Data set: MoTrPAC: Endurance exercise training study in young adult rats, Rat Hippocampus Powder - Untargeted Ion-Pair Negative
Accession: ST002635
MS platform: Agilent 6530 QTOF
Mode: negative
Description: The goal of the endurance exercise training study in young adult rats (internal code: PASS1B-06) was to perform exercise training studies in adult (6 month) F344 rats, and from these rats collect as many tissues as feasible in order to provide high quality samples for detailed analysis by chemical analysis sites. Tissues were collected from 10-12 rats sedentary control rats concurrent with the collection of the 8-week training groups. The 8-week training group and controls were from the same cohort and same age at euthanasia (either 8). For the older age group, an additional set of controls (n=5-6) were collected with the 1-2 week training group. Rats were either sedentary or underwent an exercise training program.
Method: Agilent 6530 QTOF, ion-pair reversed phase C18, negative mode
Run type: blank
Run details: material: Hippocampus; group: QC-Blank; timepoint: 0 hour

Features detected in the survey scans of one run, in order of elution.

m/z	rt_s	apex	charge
670.903	328	7.8e2	-
742.858	328	7.2e2	-
706.889	329	1.0e3	-
571.913	329	8.7e2	-
709.910	329	8.5e2	-
705.883	329	8.1e2	-
702.857	329	7.1e2	-
525.900	330	1.1e3	-
535.923	330	8.3e2	-
628.920	331	8.8e2	-
442.966	331	7.5e2	-
434.953	332	1.2e3	-
576.933	332	1.1e3	-
449.915	332	1.0e3	-
693.916	332	7.5e2	-
735.907	332	7.1e2	-
747.867	332	7.0e2	-
504.934	333	1.4e3	-
462.924	333	1.1e3	-
707.874	333	8.9e2	-
587.939	333	8.8e2	-
450.922	333	7.9e2	-
666.866	333	7.4e2	-
762.890	333	7.3e2	-
784.853	333	7.0e2	-
546.921	334	1.1e3	-
787.855	334	7.7e2	-
216.854	335	1.7e3	-
211.959	335	1.6e3	-
575.942	335	8.8e2	-
687.909	335	8.5e2	-
610.908	335	7.2e2	-
362.291	336	1.5e3	-
573.966	336	1.2e3	-
532.923	336	8.9e2	-
340.993	336	7.0e2	-
586.936	337	1.4e3	-
738.822	337	9.7e2	-
580.910	337	7.2e2	-
433.178	338	1.7e3	-
611.925	338	7.3e2	-
485.033	339	1.6e3	-
484.907	339	8.9e2	-
514.954	339	7.3e2	-
251.973	341	2.0e3	-
497.983	341	1.2e3	-
451.949	341	9.9e2	-
540.906	341	7.8e2	-
161.942	342	1.4e3	-
533.953	342	1.4e3	-
367.914	342	1.2e3	-
624.882	342	8.9e2	-
463.012	342	7.5e2	-
664.897	343	9.6e2	-
715.922	343	8.9e2	-
258.865	344	8.5e2	-
623.878	344	8.3e2	-
415.979	345	1.2e3	-
628.925	345	9.7e2	-
493.938	345	9.3e2	-
588.913	345	9.2e2	-
199.851	345	8.3e2	-
464.919	347	1.1e3	-
704.909	347	8.7e2	-
615.951	347	8.0e2	-
531.911	348	7.6e2	-
457.967	350	7.6e2	-
449.915	350	7.2e2	-
249.978	351	1.6e3	-
1170.980	351	1.6e3	-
1157.970	351	9.6e2	-
494.935	351	6.9e2	-
201.958	352	2.0e3	-
451.844	352	1.6e3	-
541.071	352	1.5e3	1
156.944	352	1.4e3	-
119.036	352	1.3e3	-
440.046	352	1.2e3	-
553.882	352	1.1e3	-
435.964	352	8.3e2	-
540.902	352	7.8e2	-
462.927	352	7.6e2	-
500.893	352	7.1e2	-
289.883	353	1.5e3	-
132.942	353	1.5e3	-
161.943	353	1.5e3	-
171.944	353	1.4e3	-
544.078	353	1.1e3	-
160.940	353	7.5e2	-
575.944	354	7.8e2	-
511.865	354	7.3e2	-
119.931	355	7.3e2	-
382.917	356	1.1e3	-
61.989	357	7.0e2	-
318.265	358	1.1e3	-
121.928	358	8.7e2	-
114.934	359	1.8e3	-
580.175	359	1.7e3	-
332.281	359	1.5e3	-
345.276	359	9.5e2	-
133.923	359	8.1e2	-
486.090	360	1.9e3	-
96.970	360	1.8e3	-
491.156	360	1.7e3	-
468.077	360	8.3e2	-
496.887	360	7.1e2	-
97.933	360	6.9e2	-
474.145	361	9.4e2	-
438.969	362	9.6e2	-
520.970	362	7.7e2	-
581.989	363	1.3e3	-
163.889	363	9.7e2	-
358.945	363	8.9e2	-
166.891	363	7.2e2	-
164.889	364	1.9e3	-
576.937	364	1.7e3	-
494.932	364	1.5e3	-
436.947	364	1.4e3	-
376.920	364	8.9e2	-
676.919	364	8.4e2	-
514.955	364	7.7e2	-
198.930	364	7.0e2	-
618.914	365	1.6e3	-
158.890	365	1.4e3	-
682.948	365	1.4e3	-
352.948	365	1.2e3	-
416.938	365	1.1e3	-
544.925	365	9.1e2	-
594.929	365	8.7e2	-
532.971	365	7.6e2	-
630.873	365	7.3e2	-
574.956	365	1.5e3	-
558.943	365	1.4e3	-
608.964	365	1.2e3	-
613.146	365	9.0e2	-
712.887	365	8.9e2	-
394.959	365	8.4e2	-
692.920	365	8.2e2	-
412.928	365	8.2e2	-
718.913	365	7.8e2	-
624.946	366	1.8e3	-
510.937	366	1.4e3	-
346.056	366	9.1e2	-
700.928	367	1.4e3	-
566.970	368	8.9e2	-
654.893	368	8.9e2	-
162.889	369	1.3e3	-
530.887	369	7.7e2	-
752.980	370	1.1e3	-
532.921	370	1.1e3	-
538.919	370	8.6e2	-
396.874	370	7.7e2	-
778.891	370	7.1e2	-
460.912	371	1.4e3	-
660.922	371	1.1e3	-
502.939	371	1.1e3	-
484.971	371	1.1e3	-
412.933	371	1.0e3	-
556.888	371	1.0e3	-
762.959	371	8.0e2	-
454.896	371	7.9e2	-
641.961	371	7.3e2	-
534.919	372	2.0e3	-
666.941	372	1.0e3	-
704.918	372	9.4e2	-
652.901	372	8.8e2	-
680.874	372	7.1e2	-
634.919	373	1.5e3	-
517.957	373	1.5e3	-
588.984	373	1.1e3	-
613.144	373	1.1e3	-
734.899	373	1.0e3	-
519.959	373	9.6e2	-
714.878	373	8.4e2	-
598.878	373	7.7e2	-
629.993	373	7.6e2	-
698.957	374	1.3e3	-
594.917	374	1.3e3	-
724.940	374	9.6e2	-
502.892	374	8.7e2	-
728.961	374	8.7e2	-
438.969	374	8.6e2	-
630.873	374	8.2e2	-
816.901	374	7.8e2	-
760.906	374	7.6e2	-
635.888	375	1.1e3	-
560.943	375	1.1e3	-
617.928	375	1.0e3	-
635.935	375	7.9e2	-
756.946	375	7.1e2	-
296.898	376	1.1e3	-
684.939	376	1.1e3	-
608.959	376	9.9e2	-
824.921	376	8.4e2	-
504.934	376	8.0e2	-
612.905	376	7.6e2	-
600.948	377	2.0e3	1
746.958	377	1.6e3	-
620.909	377	1.4e3	-
506.975	377	1.2e3	-
532.975	377	9.1e2	-
535.922	377	8.2e2	-
610.964	377	7.6e2	-
538.929	377	7.5e2	-
392.965	378	1.7e3	-
638.888	378	1.2e3	-
716.879	378	1.1e3	-
744.882	378	7.9e2	-
614.889	379	1.1e3	-
828.970	379	1.1e3	-
632.881	379	1.0e3	-
458.926	379	9.8e2	-
528.907	379	8.4e2	-
760.866	379	7.6e2	-
524.973	380	1.6e3	-
610.903	380	9.9e2	-
655.109	380	9.7e2	-
476.962	381	1.8e3	-
694.904	381	1.3e3	-
467.021	381	1.2e3	-
644.989	381	9.1e2	-
570.913	382	1.3e3	-
217.854	382	1.2e3	-
556.879	382	9.6e2	-
198.931	382	8.2e2	-
820.868	382	8.0e2	-
334.978	383	1.8e3	-
636.877	383	1.7e3	-
452.905	383	1.2e3	-
358.956	383	1.2e3	-
435.959	383	1.1e3	-
456.928	383	1.0e3	-
441.970	383	9.3e2	-
396.873	383	8.6e2	-
230.869	383	8.0e2	-
218.006	383	7.5e2	-
200.857	383	7.3e2	-
646.960	384	1.7e3	-
554.872	384	1.2e3	-
610.911	384	1.0e3	-
500.105	384	9.7e2	-
164.889	384	9.7e2	-
630.969	384	8.0e2	-
712.971	384	7.7e2	-
513.955	384	7.5e2	-
577.931	384	7.4e2	-
378.905	385	1.1e3	-
128.950	385	1.1e3	-
720.887	385	1.0e3	-
402.971	385	9.8e2	-
662.929	385	9.7e2	-
450.918	385	8.0e2	-
624.943	386	1.9e3	-
592.938	386	1.6e3	-
412.926	386	1.1e3	-
438.972	386	1.0e3	-
470.032	386	7.2e2	-
618.919	387	2.1e3	-
499.986	387	1.8e3	-
634.882	387	1.3e3	-
588.887	387	1.1e3	-
550.888	387	9.9e2	-
648.969	387	9.6e2	-
586.934	387	9.0e2	-
399.985	387	8.8e2	-
616.938	388	2.0e3	-
506.976	388	1.4e3	-
540.926	388	1.4e3	-
520.958	388	1.3e3	-
526.959	388	1.1e3	-
508.950	388	9.4e2	-
816.911	388	9.0e2	-
394.962	388	9.0e2	-
568.974	388	8.3e2	-
632.954	388	8.2e2	-
212.947	388	7.7e2	-
681.962	388	7.5e2	-
455.011	388	7.0e2	-
716.916	389	1.5e3	-
608.961	389	1.0e3	-
778.890	389	9.2e2	-
347.299	389	8.1e2	-
158.890	389	8.1e2	-
486.089	389	7.4e2	-
584.898	389	7.2e2	-
494.928	390	1.8e3	-
564.966	390	1.6e3	-
674.943	390	1.6e3	-
656.960	390	1.4e3	-
776.901	390	1.0e3	-
818.899	390	9.6e2	-
605.976	390	8.9e2	-
842.893	390	8.6e2	-
858.897	390	7.7e2	-
678.883	390	7.1e2	-
878.847	390	7.0e2	-
680.871	390	7.0e2	-
536.915	391	2.0e3	-
718.902	391	1.5e3	-
646.951	391	1.3e3	-
425.035	391	1.2e3	-
512.928	391	9.6e2	-
860.885	391	9.5e2	-
786.977	391	8.3e2	-
695.914	391	7.9e2	-
642.939	392	2.0e3	-
682.944	392	2.0e3	-
458.967	392	1.9e3	-
658.934	392	1.9e3	-
490.156	392	1.4e3	-
736.886	392	1.3e3	-
538.925	392	1.2e3	-
502.897	392	9.9e2	-
398.951	392	9.0e2	-
710.899	392	8.5e2	-
446.959	392	8.3e2	-
568.949	392	8.0e2	-
818.880	392	7.9e2	-
672.875	392	7.7e2	-
483.980	392	7.3e2	-
542.943	393	1.2e3	-
588.895	393	8.5e2	-
738.969	393	8.0e2	-
574.957	394	1.9e3	-
764.942	394	1.1e3	-
744.910	394	1.1e3	-
822.934	394	9.9e2	-
376.927	394	8.3e2	-
497.981	394	8.2e2	-
343.033	394	8.1e2	-
494.933	395	2.0e3	-
566.975	395	1.7e3	-
594.918	395	1.5e3	-
676.921	395	1.1e3	-
652.904	395	1.0e3	-
738.868	395	9.9e2	-
630.867	395	9.5e2	-
792.993	395	8.2e2	-
544.925	396	1.0e3	-
557.973	396	9.7e2	-
846.931	396	9.0e2	-
864.927	396	8.3e2	-
628.873	396	7.8e2	-
610.906	397	1.5e3	-
564.963	397	1.4e3	-
612.904	397	1.0e3	-
608.969	397	9.8e2	-
542.922	398	1.2e3	-
760.908	398	1.2e3	-
774.921	398	1.0e3	-
480.909	398	9.6e2	-
834.984	398	8.1e2	-
666.946	399	1.3e3	-
684.932	399	9.4e2	-
500.102	399	7.4e2	-
258.990	400	1.6e3	-
726.928	400	8.3e2	-
810.960	400	7.5e2	-
618.919	401	2.1e3	-
718.908	401	1.4e3	-
116.972	401	1.2e3	-
519.963	401	1.2e3	-
599.961	401	1.1e3	-
614.928	401	9.5e2	-
636.889	402	1.7e3	-
716.929	402	1.6e3	-
634.917	402	1.6e3	-
500.953	402	1.5e3	-
702.908	402	1.3e3	-
520.967	402	1.1e3	-
412.931	402	1.1e3	-
904.937	402	8.9e2	-
114.934	402	8.7e2	-
370.934	402	8.6e2	-
475.967	402	8.3e2	-
470.907	402	8.2e2	-
1062.018	402	7.9e2	-
376.923	402	7.8e2	-
413.222	402	7.7e2	-
614.976	402	7.6e2	-
683.959	402	7.3e2	-
574.958	403	2.0e3	-
616.954	403	1.9e3	-
540.924	403	1.8e3	-
594.933	403	1.1e3	-
688.966	403	1.1e3	-
676.909	403	9.6e2	-
806.935	403	9.5e2	-
800.920	403	9.3e2	-
780.922	403	9.1e2	-
776.911	403	8.7e2	-
384.919	403	8.2e2	-
535.919	403	7.8e2	-
625.007	403	7.6e2	-
448.997	403	7.3e2	-
659.943	403	7.2e2	-
382.985	404	1.9e3	-
704.976	404	1.9e3	-
510.937	404	1.7e3	-
408.983	404	1.7e3	-
